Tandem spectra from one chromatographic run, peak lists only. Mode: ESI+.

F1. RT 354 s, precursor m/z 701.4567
strong (>30%): 701.4531
medium (5-30%): 355.2187 371.2474 372.2492 418.8351
weak (<5%): 174.1319 372.9691 518.7049 558.3087 667.2687

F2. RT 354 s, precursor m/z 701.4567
strong (>30%): 371.2479 372.2511 701.4526
medium (5-30%): 270.1461 389.2842 488.3010 623.0593
weak (<5%): 174.1259 199.1301 347.2485 351.1864 353.1706 407.0943 645.8735 667.3405

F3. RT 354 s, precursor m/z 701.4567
strong (>30%): 198.1269 371.2494 372.2517
medium (5-30%): 133.0844 173.0947 196.1158 199.1278 316.1913 340.1971 355.2152 356.2218 373.2176 505.3411 514.3191 515.3151 529.3320 701.4505
weak (<5%): 341.2203 342.6854 372.7611 373.7073 646.4023

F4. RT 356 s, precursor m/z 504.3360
strong (>30%): 118.0644 132.0812 159.1026 174.1299
medium (5-30%): 103.0368 131.0723 133.0831 133.1034 144.0820 145.0930 146.0952 148.9891 158.0959 175.1332 197.0968 198.0924 228.0255 237.0342 243.1344 260.0985 295.1803 300.1640 312.8050 315.1891
weak (<5%): 176.1037 214.0117

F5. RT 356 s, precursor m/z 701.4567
strong (>30%): 371.2504 372.2520 701.4570
medium (5-30%): 232.1274 263.2026 487.3108
weak (<5%): 177.1242 357.1898 569.2431 684.3447

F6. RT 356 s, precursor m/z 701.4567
strong (>30%): 371.2494 372.2504 592.2466
medium (5-30%): 184.0730 330.1604 341.1445 372.4603 373.2584 491.1909 544.3695 571.9575 587.3599 658.0737 701.4575
weak (<5%): 69.0700 372.9366

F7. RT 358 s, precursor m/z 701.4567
strong (>30%): 701.4568
medium (5-30%): 69.0351 315.1865 371.2452 372.2534 532.7934 614.1285 648.1021
weak (<5%): 357.2146 442.1545 685.2628

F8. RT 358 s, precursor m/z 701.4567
strong (>30%): 371.2502 372.2539 701.4538
medium (5-30%): 89.0600 90.0630 175.0953 175.1276 199.1315 356.2228 371.1459 373.2528 458.2601 469.0023
weak (<5%): 315.1819 357.2060 372.4133 489.3131 544.3660 620.5345 621.2359

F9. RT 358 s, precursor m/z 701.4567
strong (>30%): 371.2485 372.2508
medium (5-30%): 158.0957 174.1267 198.1273 199.1262 214.1582 249.1091 340.2050 347.2461 355.1881 373.2584 385.1815 530.3419 576.2042 633.3774 645.3895 646.3994 701.4609
weak (<5%): 356.2302 372.1183 418.1948 544.3820 546.3380 557.2841 671.3346

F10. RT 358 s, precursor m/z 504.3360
strong (>30%): 174.1271
medium (5-30%): 88.0370 103.0403 145.0876 175.1314 331.2180 332.2239 489.1489
weak (<5%): 92.0684 132.0823 148.1101 223.0630 315.1852 345.1362

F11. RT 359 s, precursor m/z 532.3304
strong (>30%): 132.0806 174.1267 202.1227
medium (5-30%): 87.0433 88.0402 139.0743 158.0957 159.1050 172.0772 173.0861 175.1278 198.1261 203.1247 223.0853 260.1382 277.1324 287.1537 331.2117 433.2506 502.2889
weak (<5%): 57.0700 107.0462 171.1033 474.2325 500.2735

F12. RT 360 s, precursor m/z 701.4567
strong (>30%): 701.4560
medium (5-30%): 291.9140 298.3067 371.2501 569.2924 634.7238 657.9223 687.0491
weak (<5%): 174.1257 611.7442

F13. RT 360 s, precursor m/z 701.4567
strong (>30%): 371.2484
medium (5-30%): 102.0655 103.0398 273.7520 372.2455 477.1414 617.6630 669.2668 701.4593
weak (<5%): 357.2206 436.2856 488.3044 568.3720 631.3709

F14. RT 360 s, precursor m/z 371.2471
strong (>30%): 89.0590 148.1192 371.2469
medium (5-30%): 184.9313 198.0478 207.1200 227.8502 257.1506 288.1898 302.8911 325.1800 326.1881 332.8885 339.1931 353.1708 354.1798 355.1863
weak (<5%): 139.1138 302.0760

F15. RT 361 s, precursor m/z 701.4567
strong (>30%): 371.2470 448.7771 701.4587
medium (5-30%): 87.0436 174.1271 372.2514 423.2470 577.1450 659.2162 662.9326
weak (<5%): 545.3608

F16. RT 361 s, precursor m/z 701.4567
strong (>30%): 371.2466 372.2516 701.4576
medium (5-30%): 89.0584 198.1250 355.2074 411.0286 493.1718
weak (<5%): 538.2108 645.4047 646.3937 685.3713

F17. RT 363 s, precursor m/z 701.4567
strong (>30%): 371.2480 701.4586
medium (5-30%): 109.0265 174.1270 320.1054 347.2430 372.2523 372.2973 373.2553 374.2542 544.3671 645.3923 669.9215
weak (<5%): 340.1331 488.2221 558.1395

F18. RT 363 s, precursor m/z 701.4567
strong (>30%): 371.2460 372.2487
medium (5-30%): 73.0274 91.0547 141.0368 174.1268 198.1280 199.1279 316.1884 369.2323 371.2943 373.2553 458.8251 488.2998 555.3061 615.3423 630.3851 646.3895 683.4804
weak (<5%): 172.0769 326.1408 357.2209 448.2720 458.9889 459.1992 500.4384 544.3686 645.3979

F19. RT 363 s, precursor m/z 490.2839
strong (>30%): 103.0392 490.2828
medium (5-30%): 74.9323 89.0589 133.0856 147.0709 193.0502 207.1195 219.1255 330.1232 370.1974 379.1833 427.2494 449.2289
weak (<5%): 103.0860 251.1756 320.8815 433.1220 454.7254 473.2563 473.2961

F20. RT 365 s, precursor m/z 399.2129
strong (>30%): 399.2148
medium (5-30%): 81.0307 103.0368 133.0836 164.0825 291.1913 301.1844 319.1360 339.1586 358.2329 358.8310 367.1830 384.8354 389.2844
weak (<5%): 87.0438 264.1604 311.1340 322.1353 322.9966 339.1186 353.9077

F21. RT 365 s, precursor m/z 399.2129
strong (>30%): 157.1026 197.0993 240.8758
medium (5-30%): 84.9596 107.0899 209.1289 251.1151 275.1459
weak (<5%): 197.1347

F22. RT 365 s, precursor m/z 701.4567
strong (>30%): 371.2488 701.4597
medium (5-30%): 174.1259 372.2467 373.9233 435.2108 568.0275 615.6483 657.0594 685.0397
weak (<5%): 347.2945 353.1734 372.2922 387.1358

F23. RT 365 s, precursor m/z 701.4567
strong (>30%): 371.2480 372.2532
medium (5-30%): 89.0584 228.0322 325.1429 349.2529 396.8837 459.4490 567.1218 584.7581 646.4039 701.4590
weak (<5%): 396.9065 433.1060 569.3121 647.4079

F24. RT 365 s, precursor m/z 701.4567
strong (>30%): 159.0963 325.1617 371.2494 372.2512 373.2534
medium (5-30%): 80.9520 81.0709 188.0687 198.1126 214.1590 328.0503 355.2149 357.2338 384.0717 399.1717 433.8875 458.2520 467.6580 468.0640 493.2131 529.3417 544.3724 701.4522
weak (<5%): 133.0876 631.6478 676.4033

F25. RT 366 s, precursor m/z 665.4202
strong (>30%): 335.2108 665.4188
medium (5-30%): 87.0446 133.0850 175.0958 203.1034 332.2192 336.2088 355.1814 610.0258 649.3575
weak (<5%): 133.1079 177.1107 198.1220 337.2236 353.8332 379.1085 437.2379 483.6802 531.1201 547.8745 559.0930 621.0144 623.1938

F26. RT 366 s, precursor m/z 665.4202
strong (>30%): 73.0303 162.0913 198.1308 335.2104 371.2462
medium (5-30%): 134.0963 135.0998 183.0236 199.1258 214.1622 233.0701 301.1703 311.1541 331.2166 335.1753 336.2120 336.3340 357.2273 372.2451 373.2493 379.2979 385.7955 474.0983 502.2416 514.3225 529.3406 544.3661 609.3482 665.4195
weak (<5%): 312.7125 321.1953 325.3555

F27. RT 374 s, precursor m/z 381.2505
strong (>30%): 381.2533
medium (5-30%): 103.0401 106.0333 109.0625 119.0847 142.0258 198.1127 231.0773 240.2283 242.8910 278.1875 302.1837 305.1146 323.2469 324.2461 339.1912
weak (<5%): 303.1936 364.2363

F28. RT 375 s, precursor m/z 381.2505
strong (>30%): 142.0258 240.2309 323.2459 381.2521
medium (5-30%): 143.0303 153.0525 185.1304 186.0410 199.1115 230.8895 233.1156 237.1624 241.2340 245.1541 251.1649 278.1870 280.1833 321.7942 326.0716 335.2173 348.8571
weak (<5%): 185.1587 251.1866 278.2024 338.2780

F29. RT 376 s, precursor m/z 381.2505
strong (>30%): 171.1392 193.0918 211.1334 273.0499 323.2449 381.2516
medium (5-30%): 83.0842 142.0244 189.1283 237.1600 240.2315 255.1233 261.1475 266.1733 270.1132 273.1842 278.1908 293.2045 301.1818 304.1808 307.2796 316.8641 319.1921 323.1847 324.2476 338.8823 348.2410
weak (<5%): 324.1151

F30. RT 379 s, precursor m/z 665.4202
strong (>30%): 665.4226
medium (5-30%): 103.0404 134.0892 207.0889 207.1246 309.1913 335.2067 359.2173 365.2719 371.2495 413.2651 481.1240 531.1030 587.9598 620.1096 621.2546 623.1447
weak (<5%): 323.1713 609.7517 626.7140

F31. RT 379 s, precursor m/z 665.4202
strong (>30%): 103.0415 665.4249
medium (5-30%): 73.0277 74.0609 87.0436 89.0585 335.2135 364.1949 371.2503 372.2513 423.5196 529.1413 611.3710
weak (<5%): 260.9068 371.7761 534.2938 544.3682 561.7114

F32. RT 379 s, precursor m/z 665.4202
strong (>30%): 160.1096 171.1009 198.1265 214.1595 335.2132 336.2137 341.2013 342.1749 371.2489 458.2566 553.2991 579.3023 610.3588
medium (5-30%): 58.0433 89.0605 112.0290 117.0608 225.1953 275.0450 279.1470 311.0923 315.1816 316.1941 317.2021 372.2520 372.6678 440.3099 505.2371 531.1097 551.2787 594.1074 610.8935 665.4250
weak (<5%): 488.8523

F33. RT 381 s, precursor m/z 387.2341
strong (>30%): 89.0600 133.0873 174.9355 186.1390 267.1685 298.3075 341.2083 346.8228 387.2350
medium (5-30%): 146.1196 147.1262 200.9556 221.1411 222.0826 227.1482 239.0977 258.1623 263.1107 305.1883 311.1165 316.7569 323.2357 331.8820 336.1416 354.8094
weak (<5%): 343.1821

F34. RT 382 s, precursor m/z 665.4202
strong (>30%): 665.4213
medium (5-30%): 129.0569 176.1171 177.1090 309.1934 323.1652 360.2224 496.2634 531.1130 531.1579 547.3312 624.9355 627.9185 648.2341 649.3641 650.3630
weak (<5%): 465.1371 662.5056

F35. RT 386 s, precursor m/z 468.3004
strong (>30%): 67.0160 89.0601 120.0066 133.0851 174.1250 175.1325 242.0145 338.0845 339.6512 383.1955 385.2204
medium (5-30%): 154.0948 215.0887 323.2092 377.2304 407.0491 412.0880 413.1241 423.6630 452.1711
weak (<5%): 343.1245 425.2560

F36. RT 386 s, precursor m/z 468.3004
strong (>30%): 73.0273 132.0796 138.9350 144.0789 153.0227 157.0034 158.0974 175.1320 249.9554
medium (5-30%): 132.1043 165.0206 174.1265 249.8445 346.8999 371.1186

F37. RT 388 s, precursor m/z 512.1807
strong (>30%): 59.0496 87.0424 291.1606 346.2069 425.0226 428.2386 451.2118 512.1796
medium (5-30%): 259.1182 345.1942 347.1775 450.1198 453.0743 456.2060 479.2028 482.2049
weak (<5%): 133.0926

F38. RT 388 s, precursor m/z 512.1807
strong (>30%): 174.0895
medium (5-30%): 59.0515 83.0505 158.0924 185.1217 245.1215 279.1329 291.0640 331.1727 332.1788 428.1486
weak (<5%): 174.1177 222.1707 315.1467

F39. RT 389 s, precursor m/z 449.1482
strong (>30%): 393.0877
medium (5-30%): 57.0707 82.9447 147.0795 307.2234 332.1333 337.0245 387.1928 395.0993 396.1030 407.1613 434.2059
weak (<5%): 314.1770 331.1286 339.1893 348.2274 367.1740 392.2933 405.2037 434.2359

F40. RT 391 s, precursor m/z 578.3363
strong (>30%): 87.0450 103.0394 113.0585 476.1302 484.1956
medium (5-30%): 351.1216 423.1372 518.1906

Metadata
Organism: Tolypocladium inflatum
Instrument: 6545 Q-TOF LC/MS
Preparation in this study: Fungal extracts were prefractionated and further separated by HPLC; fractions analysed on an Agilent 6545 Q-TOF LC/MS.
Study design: Prefractions and HPLC fractions from four Tolypocladium fungal species were analysed by LC-MS and molecular networking to find peptaibols and related peptides such as tolypocladamide. The runs include methanol blanks and successive fractionation steps of T. inflatum.
Data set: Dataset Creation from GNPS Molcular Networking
